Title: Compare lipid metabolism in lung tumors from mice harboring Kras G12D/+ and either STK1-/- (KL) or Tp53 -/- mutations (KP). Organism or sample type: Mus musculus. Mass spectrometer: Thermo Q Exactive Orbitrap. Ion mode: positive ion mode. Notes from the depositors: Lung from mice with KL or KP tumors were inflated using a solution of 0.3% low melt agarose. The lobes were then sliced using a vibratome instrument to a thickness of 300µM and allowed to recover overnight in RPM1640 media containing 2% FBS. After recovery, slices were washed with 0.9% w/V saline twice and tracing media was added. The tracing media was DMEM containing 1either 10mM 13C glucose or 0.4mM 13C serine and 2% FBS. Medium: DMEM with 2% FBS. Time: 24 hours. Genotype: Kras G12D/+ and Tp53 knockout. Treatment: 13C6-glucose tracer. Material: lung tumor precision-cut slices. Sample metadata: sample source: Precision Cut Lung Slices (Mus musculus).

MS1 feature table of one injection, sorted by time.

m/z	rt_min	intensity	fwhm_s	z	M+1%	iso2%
950.816	11.77	1.1e6	3	-	-	-
924.801	11.78	6.8e6	8	1	66	27
841.577	11.78	4.9e6	6	1	27	-
770.569	11.78	4.3e6	7	1	60	-
746.511	11.78	2.0e6	12	-	-	-
549.487	11.78	1.9e6	7	1	42	-
862.784	11.78	1.4e6	8	-	-	-
702.586	11.78	1.3e6	5	-	-	-
1481.063	11.78	1.1e6	6	-	-	-
700.573	11.78	1.1e6	3	-	-	-
816.538	11.78	8.7e5	4	-	-	-
748.566	11.78	8.6e5	5	-	-	-
900.801	11.79	6.3e6	7	1	60	22
948.782	11.79	3.6e6	6	-	-	-
822.600	11.79	3.6e6	5	1	52	-
849.764	11.79	1.5e6	6	-	-	-
738.659	11.79	1.5e6	5	-	-	-
856.774	11.79	8.5e5	4	-	-	-
873.763	11.80	7.6e6	6	1	49	21
870.753	11.80	6.5e6	6	1	55	21
846.753	11.80	5.0e6	5	1	59	-
944.769	11.80	4.1e6	6	-	-	-
686.556	11.80	2.5e6	4	1	47	-
812.674	11.80	1.4e6	6	-	-	-
813.678	11.80	1.4e6	4	-	-	-
556.529	11.80	9.6e5	4	-	-	-
1511.152	11.80	7.9e5	3	-	-	-
714.618	11.81	3.3e6	6	1	69	-
1512.098	11.81	2.7e6	4	1	91	-
768.552	11.81	2.6e6	4	-	-	-
819.611	11.81	2.5e6	4	-	-	-
817.605	11.81	2.3e6	5	-	-	-
818.608	11.81	2.2e6	2	-	-	-
816.601	11.81	1.8e6	3	-	-	-
973.795	11.81	7.9e5	3	-	-	-
828.550	11.82	6.1e6	3	1	57	-
1452.098	11.82	3.9e6	7	1	106	54
742.573	11.82	3.7e6	4	1	55	-
506.492	11.82	2.3e6	3	1	32	-
831.559	11.82	2.1e6	3	-	-	-
949.790	11.82	1.8e6	7	-	-	-
1596.116	11.82	1.7e6	4	-	-	-
1620.160	11.82	1.7e6	4	-	-	-
724.528	11.82	1.2e6	4	-	-	-
538.510	11.82	1.2e6	3	-	-	-
776.558	11.82	1.1e6	5	-	-	-
867.816	11.82	1.0e6	4	-	-	-
814.573	11.83	3.0e6	3	1	52	-
1496.136	11.83	2.3e6	8	-	-	-
704.559	11.83	1.7e6	4	-	-	-
815.598	11.83	1.6e6	4	-	-	-
524.503	11.83	1.5e6	4	-	-	-
1570.085	11.83	1.4e6	2	-	-	-
765.609	11.83	8.7e5	4	-	-	-
804.573	11.83	7.7e5	3	-	-	-
804.551	11.83	5.2e6	6	1	47	-
1527.107	11.83	5.1e6	8	-	-	-
1529.122	11.83	3.7e6	3	1	78	35
554.513	11.83	3.2e6	4	1	35	-
1496.066	11.83	2.7e6	5	1	70	-
1550.093	11.84	4.2e6	4	-	-	-
791.597	11.84	3.1e6	7	1	64	103
1573.088	11.84	2.7e6	3	1	56	-
795.611	11.84	2.7e6	6	-	-	-
1487.079	11.84	1.1e6	3	1	143	-
799.624	11.84	9.4e5	6	-	-	-
833.635	11.84	6.7e5	6	-	-	-
753.562	11.85	6.9e5	6	-	-	-
623.502	11.86	1.1e6	7	-	-	-
1549.089	11.87	4.2e6	4	-	-	-
797.618	11.87	2.6e6	4	1	39	-
796.615	11.87	2.0e6	4	-	-	-
1448.105	11.88	5.4e6	5	-	-	-
771.612	11.88	4.7e6	6	1	61	-
1546.084	11.88	3.8e6	5	1	96	-
1472.106	11.88	3.8e6	4	1	83	-
1481.077	11.88	1.4e6	3	1	64	-
767.597	11.89	4.9e6	6	1	51	98
816.590	11.89	2.2e6	6	-	-	-
866.625	11.89	1.1e6	5	1	88	-
1528.170	11.89	7.0e5	3	-	-	-
1533.096	11.90	1.0e6	3	-	-	-
698.570	11.90	1.0e6	5	-	-	-
1504.034	11.90	8.7e5	4	-	-	-
734.511	11.90	8.0e5	6	-	-	-
772.527	11.90	4.7e6	7	1	55	-
1449.108	11.90	4.0e6	6	-	-	-
773.619	11.90	3.6e6	7	1	47	57
1430.056	11.90	6.9e5	6	-	-	-
752.559	11.91	1.3e6	6	-	-	-
1530.076	11.91	1.2e6	4	-	-	-
575.480	11.91	6.5e5	6	-	-	-
1480.035	11.92	3.9e6	4	1	78	-
781.604	11.92	1.5e6	4	-	-	-
602.513	11.92	7.2e5	5	-	-	-
1450.117	11.93	5.6e6	5	1	108	-
1456.036	11.93	5.0e6	5	1	130	57
599.503	11.93	3.6e6	7	1	49	-
1483.048	11.93	2.7e6	7	1	85	-
1435.045	11.93	1.9e6	4	1	58	-
